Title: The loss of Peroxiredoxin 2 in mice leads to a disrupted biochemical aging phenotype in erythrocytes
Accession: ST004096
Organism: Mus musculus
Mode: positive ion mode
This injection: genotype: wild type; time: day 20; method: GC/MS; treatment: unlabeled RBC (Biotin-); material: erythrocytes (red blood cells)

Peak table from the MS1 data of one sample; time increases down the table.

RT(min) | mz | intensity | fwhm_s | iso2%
15.86 | 280.4 | 1.3e5 | 2 | -
15.86 | 210.0 | 9.4e4 | 3 | -
15.86 | 401.1 | 6.5e4 | 3 | -
15.86 | 329.0 | 6.4e4 | 1 | -
15.86 | 72.3 | 2.5e5 | 2 | -
15.87 | 83.2 | 7.1e4 | 1 | -
15.88 | 55.1 | 6.3e4 | 7 | -
15.88 | 119.0 | 9.2e4 | 1 | -
15.88 | 416.2 | 6.4e4 | 2 | -
15.88 | 221.2 | 1.7e5 | 4 | -
15.88 | 312.4 | 1.7e5 | 3 | -
15.88 | 129.1 | 8.5e4 | 5 | -
15.88 | 77.0 | 7.6e4 | 5 | -
15.88 | 163.1 | 7.1e4 | 4 | -
15.89 | 311.3 | 2.7e5 | 5 | -
15.89 | 149.1 | 8.9e4 | 6 | -
15.89 | 293.2 | 6.6e4 | 1 | -
15.89 | 121.0 | 6.2e4 | 1 | -
15.89 | 340.4 | 1.9e5 | 1 | -
15.89 | 135.2 | 1.4e5 | 2 | -
15.89 | 327.9 | 8.1e4 | 3 | -
15.89 | 222.2 | 6.9e4 | 3 | -
15.90 | 206.1 | 2.4e5 | 2 | -
15.90 | 415.0 | 8.7e4 | 8 | -
15.90 | 310.8 | 8.0e4 | 3 | -
15.91 | 323.0 | 6.6e4 | 2 | -
15.91 | 251.1 | 8.3e4 | 3 | -
15.91 | 326.0 | 7.6e4 | 2 | -
15.91 | 145.4 | 6.3e4 | 3 | -
15.91 | 265.1 | 1.4e5 | 7 | -
15.91 | 195.1 | 7.5e4 | 1 | -
15.91 | 119.2 | 7.2e4 | 2 | -
15.92 | 93.1 | 7.6e4 | 2 | -
15.92 | 96.7 | 6.6e4 | 1 | -
15.93 | 192.2 | 1.2e5 | 5 | -
15.93 | 204.8 | 1.0e5 | 4 | -
15.93 | 356.1 | 7.5e4 | 3 | -
15.93 | 249.2 | 8.4e4 | 3 | -
15.93 | 132.2 | 6.8e4 | 2 | -
15.93 | 89.1 | 6.5e4 | 3 | -
15.94 | 178.1 | 7.2e4 | 2 | -
15.94 | 103.0 | 8.3e4 | 5 | -
15.94 | 324.1 | 6.4e4 | 3 | -
15.94 | 647.3 | 6.2e4 | 2 | -
15.94 | 57.2 | 9.1e4 | 3 | -
15.94 | 253.3 | 7.9e4 | 1 | -
15.94 | 268.1 | 6.2e4 | 1 | -
15.95 | 117.0 | 8.5e4 | 3 | -
15.95 | 340.4 | 9.9e4 | 2 | -
15.95 | 190.3 | 8.5e4 | 2 | -
15.96 | 279.2 | 6.3e4 | 2 | -
15.96 | 146.5 | 1.0e5 | 2 | -
15.96 | 280.0 | 9.5e4 | 5 | -
15.97 | 415.2 | 9.9e4 | 4 | -
15.97 | 324.7 | 8.3e4 | 2 | -
15.97 | 204.0 | 7.9e4 | 2 | -
15.97 | 134.2 | 7.5e4 | 3 | -
15.97 | 72.1 | 1.2e5 | 2 | -
15.97 | 328.5 | 6.5e4 | 1 | -
15.98 | 297.2 | 8.5e4 | 1 | -
15.98 | 176.3 | 6.5e4 | 5 | -
15.98 | 206.4 | 2.9e5 | 6 | -
15.98 | 248.9 | 6.9e4 | 2 | -
15.98 | 93.0 | 6.4e4 | 1 | -
15.99 | 146.1 | 1.0e5 | 2 | -
15.99 | 145.1 | 8.8e4 | 4 | -
15.99 | 77.1 | 7.7e4 | 3 | -
15.99 | 115.1 | 6.8e4 | 1 | -
16.00 | 280.5 | 1.7e5 | 1 | -
16.00 | 241.3 | 6.2e4 | 2 | -
16.00 | 193.1 | 2.6e5 | 3 | -
16.00 | 295.1 | 8.3e4 | 2 | -
16.01 | 356.3 | 7.3e4 | 6 | -
16.01 | 132.4 | 7.3e4 | 2 | -
16.01 | 343.1 | 1.8e5 | 9 | -
16.01 | 326.1 | 1.0e5 | 5 | -
16.02 | 148.1 | 1.2e5 | 2 | -
16.02 | 223.2 | 9.1e4 | 1 | -
16.02 | 431.3 | 7.1e4 | 1 | -
16.02 | 401.2 | 6.6e4 | 5 | -
16.02 | 328.1 | 7.2e4 | 3 | -
16.02 | 96.9 | 7.1e4 | 4 | -
16.03 | 269.1 | 6.3e4 | 3 | -
16.03 | 194.2 | 6.2e4 | 5 | -
16.03 | 146.5 | 2.4e5 | 1 | -
16.03 | 135.1 | 8.2e4 | 5 | -
16.04 | 163.1 | 7.3e4 | 1 | -
16.04 | 339.6 | 6.7e4 | 2 | -
16.04 | 119.0 | 8.4e4 | 3 | -
16.04 | 190.3 | 6.8e4 | 4 | -
16.04 | 145.4 | 6.2e4 | 2 | -
16.04 | 95.4 | 8.6e4 | 3 | -
16.04 | 355.3 | 8.2e4 | 1 | -
16.04 | 204.0 | 7.6e4 | 1 | -
16.04 | 222.0 | 7.1e4 | 6 | -
16.05 | 220.2 | 6.3e4 | 3 | -
16.05 | 267.1 | 2.2e5 | 6 | -
16.05 | 149.1 | 9.6e4 | 2 | -
16.06 | 190.6 | 1.8e5 | 2 | -
16.07 | 340.3 | 7.6e4 | 3 | -
16.07 | 280.3 | 1.2e5 | 4 | -
16.08 | 265.1 | 1.6e5 | 6 | -
16.08 | 197.3 | 6.6e4 | 1 | -
16.08 | 55.1 | 6.2e4 | 4 | -
16.09 | 177.1 | 9.4e4 | 2 | -
16.09 | 264.8 | 8.2e4 | 2 | -
16.09 | 177.1 | 1.0e5 | 4 | -
16.09 | 71.1 | 8.5e4 | 3 | -
16.09 | 356.2 | 7.0e4 | 1 | -
16.10 | 429.9 | 8.7e4 | 1 | -
16.10 | 148.9 | 7.4e4 | 1 | -
16.10 | 253.2 | 6.3e4 | 1 | -
16.10 | 190.2 | 8.2e4 | 2 | -
16.11 | 97.0 | 7.8e4 | 1 | -
16.11 | 269.1 | 7.4e4 | 2 | -
16.11 | 279.1 | 6.5e4 | 2 | -
16.12 | 190.6 | 1.9e5 | 1 | -
16.12 | 205.6 | 1.5e5 | 1 | -
16.12 | 251.1 | 8.3e4 | 4 | -
16.12 | 328.2 | 8.7e4 | 1 | -
16.12 | 178.9 | 7.0e4 | 3 | -
16.12 | 134.0 | 6.7e4 | 2 | -
16.12 | 223.2 | 8.2e4 | 1 | -
16.13 | 222.1 | 6.6e4 | 1 | -
16.13 | 72.1 | 1.4e5 | 4 | -
16.14 | 176.9 | 1.0e5 | 1 | -
16.14 | 267.5 | 7.2e4 | 1 | -
16.14 | 132.6 | 1.2e5 | 2 | -
16.16 | 279.9 | 8.9e4 | 3 | -
16.16 | 284.2 | 6.4e4 | 2 | -
16.16 | 326.1 | 1.1e5 | 1 | -
16.16 | 340.1 | 7.5e4 | 3 | -
16.16 | 97.6 | 6.5e4 | 2 | -
16.17 | 295.2 | 7.4e4 | 2 | -
16.17 | 131.1 | 7.1e4 | 4 | -
16.17 | 134.3 | 6.2e4 | 6 | -
16.17 | 205.3 | 1.6e5 | 3 | -
16.17 | 55.0 | 6.3e4 | 3 | -
16.17 | 176.6 | 7.4e4 | 3 | -
16.18 | 251.1 | 6.5e4 | 1 | -
16.19 | 135.1 | 8.7e4 | 3 | -
16.19 | 220.2 | 7.7e4 | 1 | -
16.19 | 95.1 | 6.4e4 | 2 | -
16.20 | 190.4 | 9.8e4 | 2 | -
16.20 | 356.2 | 7.2e4 | 2 | -
16.20 | 268.1 | 8.4e4 | 1 | -
16.21 | 177.1 | 1.2e5 | 1 | -
16.21 | 72.4 | 2.2e5 | 1 | -
16.21 | 95.7 | 1.4e5 | 1 | -
16.22 | 429.3 | 1.1e5 | 2 | -
16.22 | 253.1 | 6.9e4 | 3 | -
16.22 | 97.0 | 7.1e4 | 6 | -
16.23 | 192.1 | 1.3e5 | 6 | -
16.23 | 59.1 | 1.0e5 | 2 | -
16.23 | 249.1 | 9.6e4 | 6 | -
16.24 | 132.6 | 1.1e5 | 2 | -
16.24 | 96.8 | 6.7e4 | 3 | -
16.24 | 430.2 | 9.1e4 | 5 | -
16.24 | 329.1 | 6.7e4 | 2 | -
16.25 | 197.2 | 7.6e4 | 3 | -
16.25 | 118.8 | 7.2e4 | 3 | -
16.25 | 503.2 | 6.5e4 | 1 | -
16.25 | 204.0 | 6.2e4 | 4 | -
16.25 | 148.1 | 1.3e5 | 8 | -
16.26 | 66.0 | 6.6e4 | 1 | -
16.26 | 71.3 | 6.3e4 | 2 | -
16.26 | 327.1 | 2.1e5 | 2 | -
16.26 | 342.1 | 1.8e5 | 3 | -
16.27 | 205.1 | 1.5e5 | 4 | -
16.27 | 149.1 | 1.1e5 | 1 | -
16.28 | 324.4 | 7.2e4 | 2 | -
16.29 | 326.2 | 7.9e4 | 2 | -
16.29 | 194.1 | 6.7e4 | 8 | -
16.30 | 190.7 | 1.7e5 | 2 | -
16.30 | 72.2 | 1.4e5 | 1 | -
16.31 | 265.1 | 1.3e5 | 5 | -
16.31 | 339.5 | 7.6e4 | 4 | -
16.31 | 103.0 | 6.4e4 | 2 | -
16.31 | 210.0 | 7.3e4 | 2 | -
16.31 | 223.1 | 6.3e4 | 1 | -
16.32 | 203.4 | 9.3e4 | 3 | -
16.32 | 251.1 | 7.6e4 | 2 | -
16.32 | 177.1 | 1.0e5 | 4 | -
16.33 | 415.1 | 1.2e5 | 2 | -
16.33 | 119.1 | 1.1e5 | 5 | -
16.33 | 130.9 | 6.6e4 | 3 | -
16.33 | 81.1 | 6.6e4 | 4 | -
16.33 | 195.2 | 6.5e4 | 1 | -
16.33 | 264.8 | 1.3e5 | 1 | -
16.34 | 204.9 | 9.2e4 | 3 | -
16.34 | 72.1 | 1.5e5 | 2 | -
16.34 | 221.3 | 1.1e5 | 2 | -
16.35 | 205.5 | 1.4e5 | 4 | -
16.35 | 135.1 | 1.0e5 | 8 | -
16.35 | 117.1 | 7.9e4 | 2 | -
16.35 | 115.0 | 6.2e4 | 3 | -
16.36 | 399.1 | 7.6e4 | 2 | -
16.36 | 222.2 | 6.3e4 | 2 | -
16.36 | 132.8 | 2.0e5 | 2 | -
16.36 | 340.3 | 1.0e5 | 4 | -
16.36 | 431.2 | 7.1e4 | 2 | -
16.36 | 266.2 | 7.0e4 | 1 | -
16.36 | 163.1 | 6.5e4 | 4 | -
16.36 | 429.1 | 1.8e5 | 12 | -
16.37 | 280.4 | 1.6e5 | 3 | -
16.38 | 75.1 | 2.7e5 | 7 | -
16.38 | 55.1 | 9.6e4 | 2 | -
16.38 | 269.1 | 8.2e4 | 1 | -
16.38 | 97.0 | 8.1e4 | 1 | -
16.38 | 56.0 | 7.1e4 | 1 | -
16.38 | 103.0 | 6.6e4 | 3 | -
16.38 | 401.1 | 6.2e4 | 3 | -
16.38 | 57.1 | 8.6e4 | 1 | -
16.38 | 190.3 | 6.3e4 | 2 | -
16.38 | 193.0 | 1.9e5 | 5 | -
16.38 | 129.4 | 1.4e5 | 1 | -
16.38 | 132.3 | 1.3e5 | 2 | -
16.39 | 129.0 | 1.7e5 | 2 | -
16.39 | 162.5 | 8.3e4 | 2 | -
16.39 | 69.1 | 6.3e4 | 2 | -
16.39 | 311.0 | 2.5e5 | 3 | -
16.39 | 354.9 | 1.1e5 | 1 | -
16.39 | 145.4 | 9.5e4 | 2 | -
16.40 | 190.8 | 1.8e5 | 1 | -
16.40 | 399.0 | 9.9e4 | 1 | -
16.40 | 189.8 | 6.9e4 | 1 | -
16.41 | 339.5 | 7.9e4 | 1 | -
16.41 | 96.7 | 7.1e4 | 2 | -
16.41 | 340.7 | 2.3e5 | 2 | -
16.41 | 59.1 | 9.5e4 | 3 | -
16.41 | 251.6 | 7.1e4 | 3 | -
16.41 | 357.2 | 6.8e4 | 3 | -
16.42 | 279.0 | 6.6e4 | 2 | -
16.42 | 78.0 | 6.9e4 | 3 | -
16.43 | 267.1 | 1.9e5 | 11 | -
16.43 | 189.2 | 6.6e4 | 2 | -
16.44 | 220.8 | 1.2e5 | 1 | -
16.44 | 279.8 | 8.4e4 | 5 | -
16.44 | 135.3 | 6.8e4 | 2 | -
16.45 | 103.0 | 6.7e4 | 7 | -
16.45 | 165.1 | 6.5e4 | 2 | -
16.45 | 325.1 | 1.8e5 | 13 | -
16.46 | 205.4 | 1.7e5 | 5 | -
16.46 | 133.8 | 8.8e4 | 1 | -
16.46 | 401.1 | 8.4e4 | 2 | -
16.46 | 356.2 | 7.7e4 | 4 | -
16.46 | 340.2 | 1.1e5 | 4 | -
16.47 | 176.8 | 8.2e4 | 1 | -
16.47 | 222.2 | 7.1e4 | 2 | -
16.48 | 204.9 | 1.1e5 | 2 | -
16.48 | 326.1 | 8.8e4 | 8 | -
16.48 | 131.2 | 6.9e4 | 2 | -
16.48 | 190.1 | 7.4e4 | 1 | -
16.49 | 253.1 | 9.8e4 | 2 | 17
16.49 | 134.7 | 8.0e4 | 2 | -
16.49 | 266.1 | 6.8e4 | 2 | -
16.49 | 354.6 | 7.8e4 | 1 | -
16.49 | 55.1 | 7.4e4 | 3 | -
16.49 | 279.4 | 7.3e4 | 2 | -
16.49 | 338.8 | 6.8e4 | 3 | -
16.50 | 95.6 | 8.6e4 | 3 | -
16.51 | 78.0 | 6.8e4 | 4 | -
16.51 | 252.2 | 8.2e4 | 1 | -
16.51 | 355.9 | 7.4e4 | 4 | -
16.52 | 96.1 | 2.8e5 | 6 | -
16.52 | 265.1 | 1.2e5 | 2 | -
16.52 | 96.8 | 6.8e4 | 3 | -
16.53 | 79.0 | 7.2e4 | 1 | -
16.53 | 429.3 | 1.2e5 | 2 | -
16.53 | 356.4 | 7.2e4 | 4 | -
16.54 | 117.0 | 6.9e4 | 2 | -
16.54 | 340.4 | 1.2e5 | 2 | -
16.54 | 210.1 | 6.8e4 | 6 | -
16.55 | 355.0 | 2.1e5 | 2 | -
16.55 | 204.2 | 8.4e4 | 5 | -
16.55 | 69.1 | 6.5e4 | 1 | -
16.55 | 146.2 | 8.0e4 | 1 | -
16.56 | 72.3 | 1.8e5 | 1 | -
16.56 | 415.1 | 9.2e4 | 2 | -
16.56 | 430.2 | 1.0e5 | 2 | -
16.56 | 279.9 | 8.5e4 | 4 | -
16.57 | 145.2 | 6.2e4 | 3 | -
16.57 | 339.1 | 8.4e4 | 2 | -
16.57 | 163.0 | 8.2e4 | 2 | -
16.58 | 401.2 | 8.6e4 | 1 | -
16.58 | 118.6 | 8.3e4 | 1 | -
16.58 | 179.1 | 6.7e4 | 2 | -
16.58 | 129.2 | 6.2e4 | 3 | -
16.58 | 324.8 | 1.4e5 | 3 | -
16.58 | 194.1 | 7.4e4 | 1 | -
16.58 | 222.2 | 9.0e4 | 4 | -
16.59 | 193.3 | 1.2e5 | 3 | -
16.59 | 326.2 | 9.7e4 | 2 | -
16.59 | 70.9 | 6.2e4 | 3 | -
16.60 | 284.2 | 6.5e4 | 1 | -
16.60 | 401.0 | 7.9e4 | 1 | -
16.60 | 268.2 | 7.8e4 | 1 | -
16.60 | 219.3 | 6.8e4 | 2 | -
16.61 | 249.1 | 1.1e5 | 1 | -
16.61 | 95.4 | 6.3e4 | 1 | -
16.61 | 328.2 | 9.9e4 | 2 | -
16.61 | 340.1 | 6.3e4 | 2 | -
16.62 | 190.6 | 1.5e5 | 2 | -
16.62 | 72.5 | 2.7e5 | 1 | -
16.62 | 284.0 | 8.7e4 | 1 | -
16.62 | 160.8 | 7.3e4 | 2 | -
16.63 | 280.3 | 1.1e5 | 2 | -
16.63 | 431.2 | 8.0e4 | 1 | -
16.63 | 279.5 | 9.5e4 | 2 | -
16.63 | 203.3 | 1.0e5 | 2 | -
16.64 | 59.1 | 1.2e5 | 1 | -
16.64 | 177.0 | 1.0e5 | 7 | -
16.64 | 195.1 | 6.8e4 | 1 | -
16.64 | 266.1 | 6.4e4 | 6 | -
16.64 | 322.7 | 6.3e4 | 2 | -
16.65 | 133.8 | 6.3e4 | 3 | -
16.65 | 194.1 | 6.3e4 | 2 | -
16.65 | 149.1 | 1.0e5 | 4 | -
16.65 | 177.3 | 6.8e4 | 1 | -
16.67 | 266.7 | 1.7e5 | 2 | -
16.67 | 339.9 | 6.4e4 | 3 | -
16.67 | 71.3 | 6.3e4 | 3 | -
16.67 | 401.1 | 7.8e4 | 1 | -
16.68 | 146.2 | 9.1e4 | 5 | -
16.68 | 204.3 | 6.6e4 | 7 | -
16.68 | 102.9 | 6.4e4 | 1 | -
16.68 | 326.1 | 1.1e5 | 2 | -
16.68 | 131.0 | 7.1e4 | 3 | -
16.68 | 340.3 | 1.1e5 | 3 | -
16.68 | 355.5 | 9.9e4 | 3 | -
16.69 | 220.4 | 9.0e4 | 3 | -
16.69 | 116.9 | 7.0e4 | 2 | -
16.70 | 206.1 | 2.8e5 | 4 | -
16.70 | 76.9 | 8.0e4 | 4 | -
16.70 | 251.1 | 6.8e4 | 3 | -
16.70 | 279.7 | 6.3e4 | 1 | -
16.70 | 429.1 | 2.0e5 | 4 | -
16.70 | 327.0 | 2.0e5 | 5 | -
16.70 | 324.8 | 1.2e5 | 1 | -
16.70 | 165.2 | 7.7e4 | 1 | -
16.71 | 205.8 | 2.2e5 | 3 | -
16.71 | 55.0 | 7.2e4 | 1 | -
16.71 | 249.3 | 6.9e4 | 2 | -
16.71 | 103.0 | 7.8e4 | 1 | -
16.71 | 145.4 | 6.9e4 | 2 | -
16.72 | 192.1 | 1.1e5 | 2 | -
16.72 | 205.3 | 1.7e5 | 4 | -
16.73 | 221.2 | 1.8e5 | 7 | -
16.73 | 219.2 | 6.4e4 | 2 | -
16.73 | 253.1 | 7.1e4 | 1 | -
16.74 | 78.4 | 7.6e4 | 2 | -
16.74 | 176.0 | 6.2e4 | 2 | -
16.75 | 163.0 | 7.2e4 | 3 | -
16.75 | 72.4 | 2.8e5 | 1 | -
16.75 | 133.3 | 7.8e4 | 2 | -
16.75 | 134.2 | 7.7e4 | 4 | -
16.75 | 356.1 | 7.4e4 | 4 | -
16.75 | 115.1 | 6.4e4 | 3 | -
16.75 | 97.1 | 6.3e4 | 3 | -
16.75 | 279.5 | 6.9e4 | 2 | -
16.75 | 131.9 | 6.9e4 | 3 | -
16.76 | 95.9 | 2.2e5 | 7 | -
16.76 | 266.5 | 9.0e4 | 3 | -
16.76 | 280.2 | 1.1e5 | 3 | -
16.76 | 135.2 | 9.3e4 | 3 | -
16.76 | 340.3 | 8.8e4 | 3 | -
16.76 | 249.3 | 8.1e4 | 2 | -
16.76 | 120.4 | 6.5e4 | 1 | -
16.77 | 129.2 | 6.8e4 | 1 | -
16.78 | 265.2 | 1.5e5 | 1 | -
16.78 | 269.1 | 6.2e4 | 1 | -
16.78 | 280.6 | 3.1e5 | 1 | -
16.78 | 145.6 | 7.1e4 | 1 | -
16.79 | 133.2 | 1.2e5 | 2 | -
16.79 | 204.0 | 1.0e5 | 2 | -
16.79 | 415.3 | 7.3e4 | 3 | -
16.79 | 399.3 | 6.4e4 | 2 | -
16.79 | 133.0 | 2.4e5 | 13 | -
16.79 | 72.1 | 1.3e5 | 4 | -
16.80 | 355.5 | 9.6e4 | 2 | -
16.80 | 328.3 | 6.3e4 | 2 | -
16.81 | 267.1 | 1.8e5 | 7 | -
16.81 | 148.1 | 1.1e5 | 2 | -
16.81 | 340.1 | 8.1e4 | 2 | -
16.82 | 325.3 | 1.0e5 | 1 | -
16.82 | 266.1 | 7.5e4 | 2 | -
16.82 | 96.8 | 7.3e4 | 2 | -
16.82 | 119.0 | 7.4e4 | 3 | -
16.83 | 146.2 | 8.4e4 | 3 | -
16.83 | 430.1 | 7.7e4 | 4 | -
16.84 | 149.2 | 8.9e4 | 2 | -
16.84 | 249.0 | 8.5e4 | 2 | -
16.84 | 132.1 | 8.3e4 | 3 | -
16.84 | 251.2 | 6.6e4 | 2 | -
16.84 | 431.2 | 6.6e4 | 1 | -
16.84 | 264.6 | 6.6e4 | 1 | -
16.85 | 280.0 | 1.0e5 | 6 | -
16.85 | 96.8 | 8.8e4 | 3 | -
16.85 | 266.5 | 8.1e4 | 2 | -
16.85 | 210.2 | 8.3e4 | 1 | -
